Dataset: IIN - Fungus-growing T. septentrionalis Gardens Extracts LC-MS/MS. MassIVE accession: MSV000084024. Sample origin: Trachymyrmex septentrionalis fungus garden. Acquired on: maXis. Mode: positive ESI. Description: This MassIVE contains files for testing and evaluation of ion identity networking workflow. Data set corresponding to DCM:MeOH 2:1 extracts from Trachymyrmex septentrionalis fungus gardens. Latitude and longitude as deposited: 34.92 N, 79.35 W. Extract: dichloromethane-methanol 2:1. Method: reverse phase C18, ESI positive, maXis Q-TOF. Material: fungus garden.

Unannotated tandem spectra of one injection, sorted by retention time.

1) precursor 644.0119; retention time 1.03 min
            MZ    rel_int [%]
=============================
       127.950              8
       270.981              6
       352.951              8
       374.964              6
       393.971              5
       454.026              8
       455.970              6
       461.352              9
       499.990              5
       508.678              5
       539.990              9
       582.158              7
       602.029             43
       603.017              6
       604.038              6
       617.968              8
       619.958              7
       644.015            100

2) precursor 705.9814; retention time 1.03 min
            MZ    rel_int [%]
=============================
       368.958              8
       518.021              7
       540.019              8
       602.016             62
       603.023             16
       604.336              7
       613.514              8
       616.688             10
       622.034              8
       625.648              8
       625.950              9
       639.986              8
       643.917              8
       644.010            100
       645.020             18
       669.992              9
       689.989             10
       705.982             64

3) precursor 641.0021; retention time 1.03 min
            MZ    rel_int [%]
=============================
       214.916             11
       317.986             13
       331.955              6
       364.208              7
       374.757             10
       431.103              9
       481.708              7
       501.993              7
       517.997              7
       526.730              4
       550.753              4
       556.676             10
       582.018             10
       602.022            100
       602.997             12
       622.020             16
       628.257              8
       641.006             10

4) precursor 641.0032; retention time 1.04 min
            MZ    rel_int [%]
=============================
       300.996             23
       475.986             10
       482.874             10
       582.007              9
       582.996             12
       600.188              7
       602.022            100
       602.150             14
       602.245              8
       603.024             23
       603.083              8
       617.959             14
       619.960             12
       622.036             12
       624.167             12
       631.521             10
       637.984              9
       641.012             27

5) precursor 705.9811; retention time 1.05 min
            MZ    rel_int [%]
=============================
       562.010             12
       573.970             12
       575.961             12
       582.006             18
       602.016             46
       602.046             30
       603.020             14
       606.443             14
       622.014             10
       637.978              8
       644.008            100
       645.018             22
       646.027             10
       646.668             10
       657.919              8
       665.952              9
       685.965             12
       705.978             95

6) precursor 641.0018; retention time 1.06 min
            MZ    rel_int [%]
=============================
       279.976             18
       292.942             13
       309.991             20
       319.975             27
       331.959             20
       414.970             15
       435.966             13
       479.989             25
       516.297             20
       522.001             16
       540.020             24
       562.034              9
       582.005             18
       598.053              9
       599.966             15
       602.028            100
       603.023             47
       604.023             15

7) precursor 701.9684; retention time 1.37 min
            MZ    rel_int [%]
=============================
       455.982              7
       492.152             10
       538.805             13
       542.001             10
       581.987              6
       582.020              8
       602.012             31
       602.154             12
       604.788              6
       621.946             11
       644.012            100
       644.186              4
       645.006             11
       647.483              5
       649.727              7
       655.294              7
       670.695              8

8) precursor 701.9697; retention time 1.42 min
            MZ    rel_int [%]
=============================
       311.845              7
       322.130              8
       393.959              8
       412.864             16
       426.830             15
       471.166              9
       481.140             12
       535.245              8
       549.703             13
       593.959             12
       601.947              9
       602.013             13
       623.665              8
       644.013            100
       645.032             21
       646.340              7
       685.959             19
       698.937             10

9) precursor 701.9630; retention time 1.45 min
            MZ    rel_int [%]
=============================
       140.069             11
       388.024             12
       436.792              9
       479.081             16
       480.844             11
       498.744              9
       520.048             16
       531.972             13
       535.936             11
       540.023             10
       602.013             20
       607.220             15
       631.945              8
       639.954             11
       644.015            100
       665.984              9
       685.947              8
       685.992             10

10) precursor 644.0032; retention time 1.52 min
            MZ    rel_int [%]
=============================
       157.079             38
       187.996             46
       218.918             35
       332.984             51
       414.905             38
       455.984             35
       477.990             38
       521.989             35
       537.975             36
       540.010             35
       542.014             52
       582.027             36
       583.013             54
       601.997             63
       602.035             69
       603.022            100
       632.958             37
       637.951             49

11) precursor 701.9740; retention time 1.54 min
            MZ    rel_int [%]
=============================
       330.975             17
       389.914             12
       398.898              9
       418.660             10
       438.985              5
       449.924             11
       498.818             17
       522.813             19
       601.916             14
       601.992             20
       602.057              9
       619.947             19
       638.005             11
       643.980            100
       644.058             11
       644.684             10
       685.986             10
       686.023              8

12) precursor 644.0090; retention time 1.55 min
            MZ    rel_int [%]
=============================
       159.017             20
       172.032             15
       191.955             18
       364.226             16
       453.900             19
       476.154             34
       518.002             41
       537.916             17
       540.028             16
       557.980             19
       562.011             17
       562.040             21
       581.975             16
       597.865             15
       602.006            100
       602.210             17
       603.046             27
       639.953             39

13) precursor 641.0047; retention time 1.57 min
            MZ    rel_int [%]
=============================
       270.970             14
       320.005             15
       362.848             10
       389.036              8
       467.186              7
       482.877             11
       486.789              9
       538.030              7
       560.783             10
       581.997             17
       589.924             13
       602.030            100
       602.119             13
       603.031             15
       622.017              9
       634.011              6
       637.963              6
       641.011             21

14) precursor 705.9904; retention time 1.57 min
            MZ    rel_int [%]
=============================
       227.960             10
       268.948             13
       331.951             10
       377.930             12
       382.847             11
       456.034             13
       561.991             10
       573.916             11
       602.014             56
       602.116             14
       622.018             18
       623.029             11
       644.015            100
       644.976             13
       645.030             18
       665.974             13
       685.962             21
       705.982             56

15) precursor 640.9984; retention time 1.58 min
            MZ    rel_int [%]
=============================
       105.988             11
       320.982              8
       382.001             10
       458.014              9
       505.743             11
       522.009              6
       534.699              5
       540.284              6
       540.999              4
       558.017             10
       563.004              7
       582.015              5
       601.939              7
       602.026            100
       603.008             23
       631.032              8
       637.984              5

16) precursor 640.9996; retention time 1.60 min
            MZ    rel_int [%]
=============================
       246.961             13
       289.997             13
       347.825             11
       414.832             10
       450.865             16
       468.918             18
       491.891             13
       502.908             21
       518.023             13
       539.974             12
       564.196             21
       599.981             12
       601.952             38
       602.030            100
       602.088             25
       603.019             22
       617.950             20
       630.974             17

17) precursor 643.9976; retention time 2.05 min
            MZ    rel_int [%]
=============================
       127.987             14
       150.889             11
       268.979             18
       270.973             13
       311.882             13
       316.911             15
       455.983             16
       502.043             14
       517.985             20
       519.991             12
       541.992             17
       551.757             14
       581.995             11
       599.939             16
       602.013            100
       604.013             12
       617.990             18
       644.000             76

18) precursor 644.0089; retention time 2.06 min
            MZ    rel_int [%]
=============================
       231.952              7
       270.918             11
       393.964              8
       507.111              6
       517.987             13
       519.938              8
       522.004              8
       540.044              6
       561.939              7
       601.945             13
       602.026             35
       603.035             17
       619.906              7
       619.993              7
       631.523              8
       639.943              7
       640.998              7
       644.017            100

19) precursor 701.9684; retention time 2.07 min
            MZ    rel_int [%]
=============================
       378.960             15
       454.006             17
       548.565              7
       561.981             10
       562.264              7
       582.026              9
       601.879              8
       601.908              9
       601.964             13
       602.064             10
       608.953             10
       622.050              8
       622.995              9
       643.898              8
       643.956             35
       644.015            100
       645.005             13
       645.834              8

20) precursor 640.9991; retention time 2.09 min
            MZ    rel_int [%]
=============================
       268.983             13
       329.989             15
       373.967             10
       393.048             19
       477.977             14
       521.961             10
       528.850             10
       542.971             13
       560.144             11
       581.942             14
       582.013             13
       598.030             10
       601.929             15
       601.977             64
       602.019            100
       602.969             12
       603.006             15
       603.048             23

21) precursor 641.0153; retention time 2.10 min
            MZ    rel_int [%]
=============================
       269.999             16
       318.984              9
       351.963              9
       394.097             11
       395.983             13
       438.736             11
       517.957             10
       517.999             21
       539.956             19
       542.001             12
       559.064              9
       582.949              8
       583.027             10
       600.964             17
       602.008            100
       602.090             10
       603.032             20
       622.022             10

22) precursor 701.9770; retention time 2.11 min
            MZ    rel_int [%]
=============================
       246.928              7
       291.877             17
       336.116             10
       355.008              8
       393.959             13
       531.135              6
       561.999             10
       602.009             71
       602.156              7
       623.969             14
       637.948             24
       643.977            100
       644.021             38
       644.990              9
       651.941              8
       679.994             13

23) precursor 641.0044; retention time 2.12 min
            MZ    rel_int [%]
=============================
       300.979             11
       317.088             11
       384.774              9
       477.959              8
       507.952             11
       519.987             11
       525.548             13
       537.997             11
       538.040             10
       539.953             11
       598.440             19
       601.936             22
       602.007            100
       602.130              8
       602.929             10
       619.979             12
       622.037              8
       637.982              8

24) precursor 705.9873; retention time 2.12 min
            MZ    rel_int [%]
=============================
       112.988              7
       235.000             10
       446.731              6
       474.814             11
       475.987             11
       505.833             10
       540.016             19
       599.853              8
       602.022             70
       609.171              7
       622.016             20
       623.027              7
       626.836             13
       637.982             10
       643.997            100
       645.009             16
       646.010              8
       685.934              8

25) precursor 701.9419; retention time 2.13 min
            MZ    rel_int [%]
=============================
       302.676              7
       324.904             10
       372.979              8
       492.858             14
       567.060              7
       587.713             10
       602.037              9
       602.078              7
       640.951             11
       643.867              6
       643.900             11
       644.020            100
       644.107             15
       645.024              6
       645.058             10
       677.995              8
       685.950              7
       686.044             12

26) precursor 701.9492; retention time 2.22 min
            MZ    rel_int [%]
=============================
       330.988             15
       424.825              9
       450.825             14
       453.926             16
       519.900             15
       533.688             10
       537.950             17
       562.972             15
       601.894             10
       601.943             30
       601.972             32
       621.219             10
       640.005             13
       641.460             11
       643.755             13
       643.973            100
       685.901              9
       695.914             10

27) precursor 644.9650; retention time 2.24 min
            MZ    rel_int [%]
=============================
       353.016             37
       427.834             27
       428.795             39
       430.407             31
       433.904             43
       438.710             21
       455.957             19
       456.713             25
       497.718             22
       516.923             24
       526.881             17
       601.893             43
       601.975             64
       602.047             39
       602.977             46
       603.105             31
       641.842             22
       644.972            100

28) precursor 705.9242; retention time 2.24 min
            MZ    rel_int [%]
=============================
       191.034              7
       212.013              5
       395.989              6
       424.728              6
       514.850              8
       555.881              5
       571.164              5
       602.000             10
       621.980             13
       643.846              5
       643.985            100
       644.974             22
       645.995              9
       659.940              5
       685.944             10
       686.957              9
       689.972              5
       697.912              6

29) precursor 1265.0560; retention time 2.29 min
            MZ    rel_int [%]
=============================
       548.824              7
       622.035              9
       642.634              7
       644.010            100
       644.248              8
       644.977             15
       645.012             29
       645.982              5
       647.024              5
       908.210              6
       910.660              8
       927.458             11
      1161.742              4

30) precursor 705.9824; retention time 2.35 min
            MZ    rel_int [%]
=============================
       396.022             11
       585.455             15
       601.955              8
       602.030             11
       602.090             13
       603.018              9
       622.022             12
       643.907             15
       644.014            100
       645.010             28
       645.989              9
       659.946             21
       660.017              8
       669.998              8
       679.001              9
       679.894             10
       686.058             10
       705.974             67

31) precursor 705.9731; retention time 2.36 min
            MZ    rel_int [%]
=============================
       432.810              9
       467.205             11
       515.955             13
       540.045             12
       562.665             12
       582.026             10
       596.081              9
       601.958             18
       602.054             12
       602.110             18
       644.075            100
       645.021             12
       645.832             13
       646.005              8
       647.097              8
       686.077              9
       686.944             16
       704.030             10

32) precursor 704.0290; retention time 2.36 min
            MZ    rel_int [%]
=============================
       367.986             11
       396.021             14
       499.934             11
       575.758             12
       601.994             16
       602.117             10
       622.069             12
       640.044              9
       643.867             13
       643.975             26
       644.038            100
       644.978             14
       645.065             17
       660.095             10
       674.002             12
       678.007              9
       686.022              8
       686.949             10

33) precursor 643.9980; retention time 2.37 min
            MZ    rel_int [%]
=============================
       294.101             15
       296.123             12
       313.196             12
       324.900             14
       331.965             13
       364.949             12
       373.947             15
       475.987             12
       477.956             15
       493.992             16
       517.997             20
       562.976             14
       581.951             26
       602.006             98
       603.025             13
       637.944             12
       641.964             16
       644.000            100

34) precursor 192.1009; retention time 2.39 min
            MZ    rel_int [%]
=============================
       122.064             21
       134.040             34
       134.058             64
       144.956             20
       146.974             22
       149.082             29
       150.094            100
       151.071             24
       174.053             21
       174.095             71
       181.048             23

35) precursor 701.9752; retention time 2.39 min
            MZ    rel_int [%]
=============================
       350.146              8
       367.789              8
       382.019             10
       446.855             13
       523.611             16
       537.991              7
       552.755             16
       603.037             12
       610.737             11
       622.033             10
       637.966             24
       644.016            100
       645.030              9
       665.923             12
       665.979              7
       685.960             27
       696.921             10
       697.992              6

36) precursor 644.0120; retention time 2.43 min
            MZ    rel_int [%]
=============================
       125.007              9
       290.931             10
       299.991             12
       312.189              9
       316.899              9
       331.951             10
       371.975              9
       393.973              8
       463.916              8
       539.190              9
       540.008             10
       597.968              9
       602.036             61
       603.018              9
       604.024             11
       617.977              9
       637.968              8
       644.016            100

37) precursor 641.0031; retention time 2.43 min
            MZ    rel_int [%]
=============================
       181.956              6
       291.981              6
       352.009              5
       382.870              6
       473.140              5
       477.983              5
       502.927              7
       517.973              5
       538.023              7
       539.919              8
       582.016             12
       582.082              5
       583.196              5
       591.062              5
       601.960              8
       602.026            100
       603.030             15
       641.000             25

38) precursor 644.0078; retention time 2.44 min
            MZ    rel_int [%]
=============================
       267.950              5
       286.939              5
       456.113              5
       485.108              6
       518.003              8
       538.016              6
       540.003             15
       558.036              6
       562.007              6
       563.995              7
       582.003              6
       602.025            100
       603.018             21
       604.024              7
       619.970              6
       639.963             16
       640.967              6
       644.006             74

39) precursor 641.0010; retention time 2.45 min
            MZ    rel_int [%]
=============================
       332.984              7
       373.961              6
       484.807              6
       518.967              4
       518.999              6
       520.006              7
       539.995              8
       540.024              7
       560.950              4
       562.034              6
       581.949              5
       583.029              8
       602.019            100
       603.013              7
       620.850             11
       622.032              5
       630.991              5
       641.007             13

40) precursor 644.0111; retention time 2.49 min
            MZ    rel_int [%]
=============================
       167.924             11
       188.005             11
       245.959             10
       280.968             16
       289.966             11
       290.927              9
       397.981             12
       398.928              9
       441.005              9
       517.997             12
       522.005             12
       539.999             11
       582.028             17
       602.023            100
       603.009             14
       626.003             12
       637.994             16
       639.938             10

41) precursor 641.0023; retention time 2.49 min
            MZ    rel_int [%]
=============================
       274.916              7
       280.977             13
       319.983              8
       412.789              5
       425.294              7
       517.986              7
       519.982              8
       539.986             15
       540.025              6
       568.567              9
       582.039              8
       602.021            100
       603.012             17
       604.014             11
       619.916             16
       625.997              5
       638.032              7
       640.994             13

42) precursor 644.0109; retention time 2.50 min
            MZ    rel_int [%]
=============================
       105.983             19
       227.941             14
       274.114             14
       287.942             14
       352.029             18
       386.808             14
       460.979             15
       461.996             16
       537.999             14
       540.007             18
       542.019             17
       582.003             37
       601.947             16
       601.988             29
       602.032            100
       603.007             23
       604.041             15
       639.982             23

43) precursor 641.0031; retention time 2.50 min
            MZ    rel_int [%]
=============================
       300.889             15
       316.929              7
       318.990             12
       320.976             11
       446.766             10
       476.011              6
       518.005              7
       534.766             11
       540.003             19
       581.949              6
       582.030             16
       583.050              6
       599.965              8
       601.425              6
       602.020            100
       603.021             31
       604.046             10
       619.967              6

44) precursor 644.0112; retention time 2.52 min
            MZ    rel_int [%]
=============================
       307.947             14
       310.993             16
       311.952             10
       497.983              9
       500.000             10
       518.000             30
       538.017             14
       560.028             10
       562.004             17
       582.012             17
       584.019             10
       599.967             11
       602.021             71
       603.032             22
       604.037              9
       638.976             10
       639.971             22
       644.002            100

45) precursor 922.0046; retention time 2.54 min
            MZ    rel_int [%]
=============================
       146.069             16
       218.121             11
       301.071            100
       302.069             12
       303.072             39
       307.116             11
       323.958             10
       439.967             12
       527.058             16
       540.778             13
       643.900             10
       658.663              9
       679.987             17
       713.862             12
       715.938             12
       823.913             10
       905.827              8
       922.015             32

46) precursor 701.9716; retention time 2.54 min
            MZ    rel_int [%]
=============================
       122.067             14
       394.021             13
       483.911              7
       497.890              8
       498.931              7
       509.834              8
       529.740             15
       556.813              8
       592.883             11
       600.022             10
       602.031             15
       619.890              7
       622.035              8
       644.014            100
       645.014             10
       646.007              7
       665.968              9
       695.957              8

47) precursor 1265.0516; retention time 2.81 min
            MZ    rel_int [%]
=============================
       322.969             14
       482.739              7
       548.441             13
       566.647             10
       583.963              7
       607.756              9
       622.027             17
       643.818             14
       643.887             23
       643.989            100
       644.841             13
       645.020             16
       864.960             12
       866.780             10
      1032.138              8
      1054.326             10
      1165.007             10
      1177.934             12

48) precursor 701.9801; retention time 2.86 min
            MZ    rel_int [%]
=============================
       186.125             14
       370.994              9
       463.916             11
       519.991              8
       523.193              9
       526.688             14
       527.959             10
       528.797             14
       574.669             10
       602.983             11
       619.992             10
       622.064             10
       622.983             11
       644.007            100
       644.635             10
       645.000             16
       659.971              9
       675.961             10

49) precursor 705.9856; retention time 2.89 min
            MZ    rel_int [%]
=============================
       172.059             13
       304.835             11
       310.052             13
       407.010              9
       454.672             11
       478.809             10
       498.031             13
       522.922              9
       558.806             15
       563.987             11
       582.036             13
       588.669              9
       602.018             30
       603.029             10
       619.958             10
       644.014            100
       644.998             20
       679.994              9

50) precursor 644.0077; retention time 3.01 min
            MZ    rel_int [%]
=============================
       225.962             24
       275.058             21
       288.989             24
       298.006             26
       300.958             24
       308.986             24
       392.918             20
       435.971             18
       475.984             21
       500.001             21
       519.434             24
       522.007             23
       523.356             21
       582.031             43
       602.011            100
       603.003             19
       604.013             18
       640.982             19

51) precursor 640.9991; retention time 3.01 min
            MZ    rel_int [%]
=============================
       140.161              6
       165.005              7
       238.093              7
       333.021              7
       369.975              6
       390.890              8
       455.989              6
       506.815              6
       539.979              9
       540.017             10
       558.005              7
       562.997              6
       581.997              7
       601.953             12
       602.024            100
       603.030             20
       604.026              6
       640.997             28

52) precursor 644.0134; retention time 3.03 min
            MZ    rel_int [%]
=============================
       213.925              9
       277.072              9
       285.991             14
       290.024             11
       350.951              9
       372.043              9
       520.013              9
       542.971              9
       561.993             10
       602.036            100
       603.032             14
       619.935             11
       619.987             14
       621.975              9
       633.995              9
       637.970             14
       639.937             13
       641.958              9

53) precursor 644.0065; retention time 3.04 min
            MZ    rel_int [%]
=============================
       168.976              9
       187.040              8
       214.999              7
       223.096              9
       248.972              8
       268.921             10
       300.987              8
       309.953              8
       364.909             10
       517.992             20
       521.006             13
       562.023             11
       562.210              8
       581.997             13
       602.021            100
       603.018             21
       639.960             23
       644.001             98

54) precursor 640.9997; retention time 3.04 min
            MZ    rel_int [%]
=============================
       290.970              5
       309.116              4
       328.981              8
       352.821              5
       455.997              4
       478.031              4
       517.979              5
       519.988              3
       538.016              4
       539.994              4
       541.019              6
       543.000              5
       581.933              3
       582.013              6
       601.928              6
       602.009            100
       603.019             21
       640.998             20

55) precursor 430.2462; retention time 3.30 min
            MZ    rel_int [%]
=============================
        95.082              7
        99.010              7
       102.089              9
       115.039             28
       123.098              9
       123.114             22
       159.062             30
       159.084              7
       160.059             17
       166.155              8
       176.088              8
       216.121            100
       217.122             12
       242.131             16
       254.155              6
       302.989              8
       344.912              7
       430.248             13

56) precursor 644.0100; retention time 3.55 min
            MZ    rel_int [%]
=============================
       122.991             11
       124.995             10
       320.990             12
       356.962             11
       398.830             11
       455.980             23
       518.024              9
       562.008             15
       582.007             15
       601.973             14
       602.023            100
       603.021             34
       617.958             10
       619.922             10
       619.952             12
       620.959             10
       640.985             11
       644.016             69

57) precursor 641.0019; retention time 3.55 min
            MZ    rel_int [%]
=============================
       145.016              6
       205.138              7
       309.973              7
       320.979              7
       340.002              9
       380.897              6
       455.980              6
       540.004              7
       541.998              7
       555.942              6
       558.038              6
       602.025            100
       602.184              7
       603.022              9
       603.106              6
       603.936              6
       604.033              7
       641.010             17

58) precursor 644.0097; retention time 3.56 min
            MZ    rel_int [%]
=============================
       269.998             12
       287.958             13
       334.928             17
       393.966             13
       415.977             11
       433.964             12
       518.009             30
       562.012             12
       582.012             18
       599.950             11
       602.021             80
       603.035             16
       619.955             19
       637.926             14
       639.965             12
       641.369             30
       641.883             15
       644.007            100

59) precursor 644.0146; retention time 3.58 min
            MZ    rel_int [%]
=============================
       186.954             10
       205.971              9
       208.963              9
       246.017             10
       279.982             14
       344.807             12
       373.934             10
       542.001             20
       561.939             10
       571.149             10
       581.994             24
       599.986             12
       602.005            100
       602.992             12
       639.906              9
       639.960             12
       640.988             11
       644.010             75

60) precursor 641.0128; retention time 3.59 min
            MZ    rel_int [%]
=============================
       290.987              4
       455.985              5
       518.019              5
       539.996              5
       561.999              6
       582.014              7
       601.931              4
       602.009            100
       603.031             13
       604.023              4
       619.938              4
